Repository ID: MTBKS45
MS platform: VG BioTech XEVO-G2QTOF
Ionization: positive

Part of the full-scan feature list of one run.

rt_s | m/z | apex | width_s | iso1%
329 | 581.162 | 5.4e2 | 1 | 22
329 | 596.125 | 5.4e2 | 3 | -
329 | 597.129 | 4.3e2 | 1 | 19
329 | 133.105 | 3.0e2 | 2 | -
329 | 133.102 | 4.2e2 | 2 | -
329 | 128.952 | 4.0e2 | 1 | -
329 | 335.064 | 3.6e2 | 2 | 18
329 | 209.153 | 2.9e2 | 1 | -
329 | 192.147 | 3.3e2 | 2 | -
329 | 113.965 | 3.8e2 | 0 | -
330 | 171.149 | 2.7e2 | 1 | -
330 | 182.984 | 3.6e2 | 1 | -
330 | 507.183 | 3.9e2 | 1 | -
330 | 544.212 | 3.6e2 | 1 | -
331 | 199.988 | 3.8e2 | 2 | -
331 | 544.208 | 2.8e2 | 0 | -
331 | 158.004 | 5.6e2 | 2 | -
332 | 182.987 | 4.8e2 | 2 | -
332 | 169.976 | 3.1e2 | 1 | -
333 | 182.988 | 3.4e2 | 1 | -
333 | 207.137 | 2.8e2 | 1 | -
333 | 159.969 | 2.7e2 | 3 | -
333 | 158.001 | 4.3e2 | 2 | -
333 | 184.986 | 3.0e2 | 2 | -
334 | 182.985 | 4.7e2 | 3 | -
334 | 559.204 | 3.9e2 | 1 | -
334 | 207.140 | 2.9e2 | 2 | -
335 | 113.964 | 3.5e2 | 5 | -
335 | 169.978 | 3.1e2 | 3 | -
335 | 128.950 | 3.2e2 | 2 | -
336 | 159.968 | 4.1e2 | 1 | -
337 | 128.953 | 5.6e2 | 1 | -
338 | 141.958 | 4.7e2 | 1 | -
338 | 128.950 | 3.9e2 | 2 | -
339 | 137.988 | 2.8e2 | 2 | -
339 | 184.987 | 3.1e2 | 1 | -
339 | 171.994 | 3.9e2 | 5 | -
339 | 169.976 | 3.4e2 | 3 | -
340 | 179.107 | 3.3e2 | 1 | -
340 | 191.145 | 4.4e2 | 1 | -
340 | 199.988 | 3.7e2 | 2 | -
341 | 154.993 | 3.4e2 | 1 | -
341 | 191.144 | 3.1e2 | 1 | -
341 | 154.989 | 3.7e2 | 2 | -
342 | 159.965 | 3.4e2 | 1 | -
342 | 169.979 | 3.3e2 | 1 | -
343 | 663.265 | 2.7e2 | 1 | -
343 | 199.989 | 4.0e2 | 2 | -
344 | 171.994 | 3.2e2 | 1 | -
344 | 137.987 | 2.7e2 | 1 | -
344 | 158.005 | 4.8e2 | 1 | -
345 | 199.987 | 4.8e2 | 2 | -
346 | 113.964 | 2.9e2 | 1 | -
346 | 184.986 | 3.6e2 | 1 | -
346 | 171.991 | 2.7e2 | 3 | -
346 | 158.004 | 5.5e2 | 1 | -
346 | 182.986 | 5.1e2 | 3 | -
346 | 181.124 | 5.0e2 | 2 | -
346 | 176.973 | 2.9e2 | 1 | -
347 | 169.979 | 3.2e2 | 1 | -
347 | 182.986 | 4.9e2 | 1 | 13
348 | 182.982 | 4.2e2 | 1 | -
348 | 199.992 | 2.9e2 | 1 | -
348 | 171.994 | 3.6e2 | 1 | -
348 | 137.988 | 2.9e2 | 1 | -
349 | 113.964 | 3.1e2 | 1 | -
349 | 154.991 | 4.1e2 | 2 | -
349 | 171.149 | 3.0e2 | 2 | -
349 | 159.963 | 4.2e2 | 1 | -
350 | 156.969 | 3.1e2 | 0 | -
351 | 158.005 | 3.6e2 | 1 | -
351 | 169.978 | 3.3e2 | 1 | -
352 | 130.967 | 6.6e2 | 4 | -
352 | 171.149 | 2.9e2 | 2 | -
352 | 158.003 | 3.7e2 | 3 | -
353 | 154.991 | 3.7e2 | 1 | -
354 | 184.986 | 2.7e2 | 1 | -
354 | 128.951 | 5.1e2 | 1 | -
354 | 199.988 | 4.8e2 | 1 | -
354 | 110.521 | 3.0e2 | 1 | -
354 | 182.985 | 5.0e2 | 5 | -
355 | 113.964 | 3.3e2 | 2 | -
355 | 137.988 | 2.9e2 | 1 | -
355 | 141.959 | 5.0e2 | 3 | -
355 | 184.986 | 4.4e2 | 2 | -
356 | 158.001 | 4.8e2 | 1 | -
356 | 110.522 | 3.4e2 | 0 | -
356 | 158.004 | 4.8e2 | 5 | -
356 | 171.997 | 3.1e2 | 2 | -
356 | 159.962 | 3.3e2 | 1 | -
356 | 113.965 | 3.0e2 | 2 | -
357 | 199.989 | 3.8e2 | 1 | -
357 | 159.966 | 3.3e2 | 1 | -
359 | 169.977 | 3.6e2 | 5 | -
359 | 159.963 | 2.9e2 | 1 | -
359 | 154.991 | 3.5e2 | 3 | -
360 | 199.990 | 3.0e2 | 4 | -
360 | 113.963 | 3.5e2 | 1 | -
361 | 159.967 | 3.1e2 | 2 | -
361 | 184.989 | 2.9e2 | 1 | -
361 | 128.951 | 4.4e2 | 5 | -
361 | 182.982 | 3.3e2 | 1 | -
362 | 111.522 | 3.6e2 | 1 | -
362 | 199.988 | 5.4e2 | 1 | -
362 | 158.007 | 2.8e2 | 1 | -
362 | 110.521 | 3.1e2 | 1 | -
362 | 141.959 | 4.9e2 | 2 | -
362 | 113.967 | 2.9e2 | 1 | -
362 | 184.984 | 3.6e2 | 1 | -
363 | 199.990 | 4.3e2 | 4 | -
363 | 158.004 | 4.1e2 | 4 | -
363 | 154.992 | 3.4e2 | 2 | -
364 | 159.967 | 3.1e2 | 1 | -
364 | 141.959 | 4.5e2 | 1 | -
364 | 113.963 | 3.5e2 | 2 | -
364 | 111.524 | 2.9e2 | 1 | -
365 | 156.965 | 3.5e2 | 1 | -
365 | 113.966 | 3.5e2 | 1 | -
365 | 182.983 | 4.3e2 | 1 | -
365 | 215.111 | 3.3e2 | 1 | -
365 | 130.010 | 3.1e2 | 1 | -
365 | 111.522 | 2.9e2 | 1 | -
366 | 139.988 | 3.0e2 | 1 | -
366 | 169.978 | 3.9e2 | 1 | -
367 | 154.990 | 4.6e2 | 2 | -
367 | 156.967 | 2.7e2 | 1 | -
367 | 111.522 | 3.8e2 | 1 | -
367 | 171.994 | 4.2e2 | 4 | -
367 | 159.962 | 2.8e2 | 4 | -
368 | 184.986 | 3.9e2 | 3 | -
369 | 128.951 | 4.0e2 | 3 | -
369 | 199.990 | 4.2e2 | 2 | -
369 | 137.990 | 3.0e2 | 2 | -
370 | 141.959 | 5.2e2 | 2 | -
370 | 159.966 | 3.3e2 | 2 | -
370 | 111.522 | 3.0e2 | 1 | -
371 | 169.978 | 2.9e2 | 1 | -
371 | 158.003 | 4.9e2 | 4 | -
372 | 163.040 | 4.8e2 | 2 | -
373 | 171.150 | 2.9e2 | 1 | -
373 | 199.988 | 4.1e2 | 7 | -
373 | 163.037 | 3.1e2 | 1 | -
373 | 182.986 | 4.7e2 | 3 | -
373 | 158.004 | 3.3e2 | 1 | -
374 | 154.990 | 4.2e2 | 7 | -
374 | 111.521 | 2.9e2 | 3 | -
374 | 154.994 | 3.0e2 | 1 | -
374 | 184.984 | 3.0e2 | 2 | -
375 | 111.523 | 2.9e2 | 2 | -
375 | 158.003 | 3.9e2 | 1 | -
376 | 156.966 | 3.0e2 | 1 | -
376 | 110.520 | 3.0e2 | 1 | -
376 | 139.987 | 2.7e2 | 1 | -
377 | 226.182 | 4.8e2 | 2 | -
377 | 171.150 | 3.3e2 | 2 | -
377 | 199.985 | 2.8e2 | 1 | -
377 | 169.978 | 3.5e2 | 2 | -
377 | 156.968 | 3.3e2 | 1 | -
378 | 182.987 | 5.0e2 | 1 | -
378 | 137.987 | 3.0e2 | 3 | -
378 | 184.986 | 4.0e2 | 1 | -
378 | 158.001 | 3.2e2 | 1 | -
378 | 130.008 | 2.8e2 | 1 | -
379 | 158.004 | 3.5e2 | 6 | -
380 | 113.965 | 4.7e2 | 1 | -
380 | 171.150 | 3.3e2 | 3 | -
380 | 137.988 | 3.0e2 | 2 | -
380 | 182.986 | 5.1e2 | 1 | -
381 | 111.522 | 3.5e2 | 0 | -
381 | 159.962 | 2.8e2 | 1 | -
381 | 184.986 | 3.5e2 | 2 | -
381 | 156.968 | 3.2e2 | 0 | -
381 | 141.958 | 4.7e2 | 2 | -
381 | 109.021 | 3.0e2 | 1 | -
382 | 199.988 | 5.2e2 | 2 | -
382 | 169.976 | 3.8e2 | 3 | -
382 | 171.993 | 5.3e2 | 3 | -
383 | 154.990 | 4.7e2 | 2 | -
383 | 128.951 | 4.3e2 | 4 | -
383 | 182.984 | 3.6e2 | 1 | -
384 | 141.956 | 4.6e2 | 1 | -
384 | 171.150 | 2.8e2 | 2 | -
385 | 182.986 | 5.4e2 | 2 | -
385 | 182.983 | 3.8e2 | 1 | -
386 | 130.007 | 3.7e2 | 1 | -
386 | 199.990 | 3.9e2 | 2 | -
386 | 110.521 | 3.5e2 | 1 | -
387 | 159.968 | 2.8e2 | 1 | -
387 | 156.964 | 2.8e2 | 0 | -
387 | 171.991 | 3.5e2 | 1 | -
387 | 113.963 | 3.5e2 | 4 | -
388 | 158.003 | 3.8e2 | 5 | -
388 | 113.965 | 3.1e2 | 1 | -
388 | 154.990 | 4.0e2 | 5 | -
388 | 199.990 | 4.0e2 | 1 | -
388 | 156.966 | 3.1e2 | 1 | -
388 | 130.010 | 3.0e2 | 1 | -
388 | 128.951 | 5.6e2 | 2 | -
389 | 159.965 | 2.9e2 | 2 | -
389 | 154.995 | 3.1e2 | 1 | -
